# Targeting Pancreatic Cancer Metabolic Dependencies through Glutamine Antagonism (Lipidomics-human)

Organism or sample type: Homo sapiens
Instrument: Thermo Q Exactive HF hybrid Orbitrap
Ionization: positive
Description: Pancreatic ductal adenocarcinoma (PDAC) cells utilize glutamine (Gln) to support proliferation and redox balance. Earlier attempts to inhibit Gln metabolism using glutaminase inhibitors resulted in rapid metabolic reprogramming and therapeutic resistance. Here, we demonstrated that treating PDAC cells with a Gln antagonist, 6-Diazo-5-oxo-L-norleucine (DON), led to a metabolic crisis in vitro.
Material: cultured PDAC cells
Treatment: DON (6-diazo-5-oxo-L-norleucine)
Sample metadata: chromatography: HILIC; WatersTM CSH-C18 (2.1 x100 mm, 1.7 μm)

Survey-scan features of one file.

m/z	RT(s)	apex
147.5012	684	3.6e4
225.0539	684	3.5e4
130.4025	684	3.4e4
143.0398	684	3.3e4
233.9148	684	3.1e4
358.1638	684	3.0e4
147.4676	684	2.8e4
497.0152	684	2.8e4
146.6870	684	2.8e4
130.3753	684	2.6e4
372.0007	686	2.1e5
346.0375	686	1.2e5
252.1078	686	1.0e5
212.0390	686	9.3e4
306.0753	686	8.4e4
76.0214	686	5.4e4
126.0485	686	4.4e4
329.9639	686	4.4e4
493.0339	686	3.8e4
198.0890	686	3.6e4
85.0522	686	3.4e4
144.0114	686	2.9e4
93.4691	686	2.5e4
77.7300	687	1.4e5
76.0222	687	1.2e5
77.7635	687	1.0e5
245.0589	687	9.4e4
142.0322	687	9.4e4
103.9559	687	6.0e4
272.1714	687	5.4e4
140.0212	687	3.8e4
391.1811	687	2.7e4
121.4467	688	1.7e5
373.9996	688	1.5e5
121.4688	688	1.2e5
291.0641	688	9.9e4
77.7168	688	9.5e4
100.0221	688	9.5e4
121.5120	688	8.0e4
107.0608	688	3.8e4
